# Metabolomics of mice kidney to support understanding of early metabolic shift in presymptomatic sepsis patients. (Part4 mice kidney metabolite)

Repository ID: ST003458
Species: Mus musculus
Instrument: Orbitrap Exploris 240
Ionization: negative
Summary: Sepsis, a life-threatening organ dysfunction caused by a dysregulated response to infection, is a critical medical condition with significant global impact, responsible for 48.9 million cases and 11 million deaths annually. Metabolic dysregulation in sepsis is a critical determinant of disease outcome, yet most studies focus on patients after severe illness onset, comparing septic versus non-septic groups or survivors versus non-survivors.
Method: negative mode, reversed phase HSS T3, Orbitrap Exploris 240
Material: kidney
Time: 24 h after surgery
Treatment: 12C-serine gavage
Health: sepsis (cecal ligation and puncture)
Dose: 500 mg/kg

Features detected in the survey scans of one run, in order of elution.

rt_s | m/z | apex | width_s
419 | 276.091 | 1.9e5 | 3
419 | 867.458 | 1.7e5 | 3
419 | 236.093 | 1.7e5 | 3
419 | 406.235 | 1.2e5 | 7
419 | 199.043 | 8.1e4 | 3
419 | 586.383 | 7.8e4 | 2
420 | 456.233 | 2.7e5 | 4
420 | 334.177 | 1.9e5 | 3
420 | 127.076 | 1.3e5 | 3
420 | 752.335 | 1.2e5 | 3
420 | 318.192 | 1.1e5 | 3
420 | 317.020 | 9.1e4 | 5
420 | 401.220 | 8.7e4 | 5
420 | 827.945 | 8.6e4 | 2
420 | 74.025 | 8.5e4 | 3
420 | 378.217 | 8.0e4 | 4
420 | 272.023 | 6.9e4 | 4
420 | 196.025 | 6.2e4 | 3
420 | 303.135 | 5.9e4 | 3
420 | 405.235 | 5.6e4 | 4
420 | 399.261 | 5.3e4 | 5
420 | 456.283 | 5.2e4 | 9
421 | 350.151 | 2.5e5 | 3
421 | 244.985 | 2.0e5 | 4
421 | 231.087 | 1.0e5 | 3
421 | 443.287 | 8.4e4 | 3
421 | 103.040 | 6.0e4 | 5
421 | 451.234 | 5.6e4 | 3
421 | 644.345 | 1.1e5 | 3
421 | 529.250 | 1.1e5 | 3
421 | 180.989 | 9.8e4 | 5
421 | 229.108 | 9.4e4 | 3
421 | 429.272 | 5.0e4 | 3
422 | 204.067 | 3.2e5 | 3
422 | 228.124 | 1.4e5 | 3
422 | 519.207 | 7.7e4 | 5
422 | 439.293 | 6.5e4 | 5
422 | 485.187 | 5.8e4 | 3
423 | 374.211 | 2.8e5 | 3
423 | 488.205 | 1.7e5 | 3
423 | 559.242 | 9.2e4 | 4
423 | 660.807 | 7.0e4 | 3
423 | 410.188 | 4.9e4 | 3
423 | 334.036 | 6.2e4 | 3
423 | 157.087 | 5.5e4 | 4
424 | 557.330 | 2.6e5 | 3
424 | 376.224 | 1.0e5 | 6
424 | 285.080 | 7.8e4 | 3
424 | 563.234 | 5.3e4 | 3
425 | 405.214 | 1.1e5 | 3
425 | 392.183 | 7.7e4 | 3
425 | 487.306 | 7.0e4 | 3
425 | 514.325 | 6.1e4 | 4
425 | 345.156 | 6.0e4 | 3
425 | 363.166 | 1.8e5 | 3
425 | 477.159 | 1.1e5 | 3
425 | 230.986 | 1.0e5 | 3
425 | 182.989 | 9.0e4 | 9
425 | 528.287 | 8.5e4 | 3
425 | 584.292 | 6.7e4 | 4
426 | 561.255 | 2.8e5 | 4
426 | 144.045 | 2.5e5 | 3
426 | 483.238 | 1.6e5 | 3
426 | 510.257 | 1.0e5 | 4
426 | 825.419 | 9.7e4 | 3
426 | 493.267 | 9.1e4 | 4
426 | 447.261 | 8.4e4 | 5
426 | 255.087 | 7.8e4 | 3
426 | 506.245 | 5.7e4 | 3
426 | 417.214 | 5.5e4 | 3
427 | 227.093 | 2.6e5 | 3
427 | 184.098 | 2.4e5 | 3
427 | 261.134 | 2.3e5 | 3
427 | 378.203 | 9.3e4 | 3
427 | 197.082 | 1.6e5 | 3
427 | 214.109 | 1.1e5 | 3
427 | 656.295 | 7.1e4 | 3
427 | 627.355 | 5.2e4 | 3
428 | 556.336 | 5.9e4 | 3
428 | 241.145 | 5.8e4 | 3
429 | 213.015 | 5.1e4 | 4
430 | 372.214 | 3.9e5 | 3
430 | 486.207 | 2.0e5 | 3
430 | 470.249 | 1.3e5 | 7
430 | 498.330 | 9.6e4 | 3
430 | 541.285 | 9.5e4 | 5
431 | 356.255 | 2.7e5 | 7
431 | 116.035 | 2.2e5 | 3
431 | 490.217 | 1.8e5 | 3
431 | 330.117 | 1.5e5 | 3
431 | 315.041 | 1.5e5 | 3
431 | 305.012 | 1.2e5 | 3
431 | 284.112 | 9.0e4 | 3
431 | 412.201 | 4.9e4 | 3
431 | 239.093 | 3.5e5 | 3
431 | 398.191 | 7.2e4 | 3
431 | 141.092 | 7.0e4 | 3
431 | 195.103 | 5.7e4 | 3
431 | 151.113 | 5.4e4 | 3
432 | 102.949 | 2.3e5 | 23
